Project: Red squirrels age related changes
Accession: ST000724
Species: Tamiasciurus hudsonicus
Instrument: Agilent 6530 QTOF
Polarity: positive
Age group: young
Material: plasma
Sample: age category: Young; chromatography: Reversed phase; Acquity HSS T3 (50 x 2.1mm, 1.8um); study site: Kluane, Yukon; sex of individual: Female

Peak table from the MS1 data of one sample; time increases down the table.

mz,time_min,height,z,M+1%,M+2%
789.533,24.52,3.8e3,-,-,-
410.761,24.52,3.4e3,2,48,-
842.529,24.52,3.1e3,1,54,29
791.550,24.52,2.8e3,-,-,-
101.964,24.52,2.6e3,-,-,-
168.982,24.53,1.5e4,-,-,-
802.550,24.53,1.4e4,2,95,-
84.960,24.53,1.3e4,-,-,-
145.954,24.53,8.2e3,1,11,13
806.057,24.53,7.0e3,-,-,-
99.969,24.53,6.3e3,-,-,-
812.036,24.53,6.2e3,-,-,-
141.959,24.53,6.1e3,-,-,-
140.995,24.53,5.6e3,-,-,-
743.602,24.53,4.1e3,1,55,-
369.352,24.53,4.0e3,-,-,-
807.050,24.53,2.4e3,-,-,-
827.555,24.54,7.8e3,2,102,-
361.168,24.54,4.9e3,1,29,46
836.545,24.54,4.1e3,2,102,-
142.990,24.54,2.4e3,-,-,-
432.756,24.55,4.1e3,2,71,-
731.587,24.55,3.6e3,1,40,17
431.758,24.55,3.0e3,2,72,-
811.036,24.55,2.6e3,-,-,-
768.581,24.55,1.5e4,1,46,-
772.583,24.55,1.2e4,1,54,19
790.558,24.55,6.9e3,-,-,-
730.573,24.55,6.1e3,-,-,-
824.544,24.55,4.9e3,2,115,-
800.042,24.55,2.5e3,2,95,-
815.556,24.56,1.0e4,2,95,-
816.558,24.56,5.5e3,1,42,84
791.049,24.56,3.8e3,-,-,-
812.548,24.62,1.2e4,2,84,-
805.060,24.62,4.8e3,-,-,-
812.047,24.62,2.5e3,-,-,-
504.345,24.63,1.4e4,1,29,7
419.756,24.63,3.7e3,-,-,-
339.167,24.63,3.6e3,-,-,-
431.388,24.64,1.5e4,1,30,-
430.381,24.64,8.2e3,-,-,-
420.757,24.64,6.9e3,2,48,-
617.278,24.64,6.3e3,1,43,16
764.530,24.64,6.3e3,1,49,-
433.267,24.64,3.7e3,2,62,-
783.048,24.64,3.6e3,1,42,-
421.755,24.64,3.5e3,2,52,-
886.512,24.64,3.3e3,1,59,56
429.373,24.64,2.8e3,-,-,-
793.573,24.64,2.7e3,-,-,-
99.969,24.65,8.0e3,-,-,-
141.959,24.65,7.9e3,-,-,-
413.770,24.65,2.3e3,-,-,-
385.280,24.65,1.2e4,2,52,-
145.955,24.65,8.7e3,1,12,18
140.995,24.65,6.9e3,-,-,-
127.958,24.65,4.8e3,-,-,-
842.565,24.65,4.5e3,1,51,-
748.536,24.65,4.2e3,1,60,-
414.778,24.65,3.7e3,2,44,-
101.964,24.65,3.2e3,-,-,-
182.973,24.65,3.0e3,-,-,-
142.990,24.65,2.8e3,-,-,-
394.266,24.65,2.6e3,-,-,-
777.064,24.66,7.4e3,2,115,-
478.330,24.66,5.0e3,1,29,-
173.961,24.66,3.5e3,-,-,-
363.181,24.66,2.7e3,-,-,-
381.353,24.66,2.7e3,-,-,-
826.556,24.67,3.4e3,-,-,-
750.558,24.67,2.6e3,-,-,-
827.549,24.67,2.5e3,-,-,-
925.514,24.69,4.5e3,1,68,30
780.073,24.69,3.6e3,1,74,-
703.566,24.70,4.1e3,1,51,26
669.559,24.70,1.5e4,1,51,-
671.572,24.70,9.0e3,1,41,-
718.575,24.70,7.2e3,1,46,-
907.755,24.70,5.6e3,1,61,-
877.724,24.70,5.4e3,1,64,28
701.550,24.70,5.2e3,-,-,-
832.060,24.70,3.3e3,-,-,-
779.562,24.70,2.7e3,-,-,-
901.724,24.70,2.7e3,1,74,-
831.046,24.70,2.3e3,-,-,-
828.563,24.71,3.6e3,2,57,-
909.723,24.71,3.4e3,1,51,-
794.045,24.71,2.5e3,-,-,-
184.074,24.71,2.5e3,-,-,-
864.534,24.71,2.4e3,1,62,61
591.265,24.72,6.9e3,1,47,14
909.730,24.72,3.0e3,1,59,-
779.048,24.72,2.3e3,-,-,-
810.055,24.73,4.6e3,-,-,-
436.777,24.73,3.9e3,2,52,-
814.574,24.74,5.1e3,-,-,-
417.769,24.75,8.0e3,2,52,-
816.574,24.75,7.9e3,1,59,-
764.554,24.75,4.5e3,1,62,-
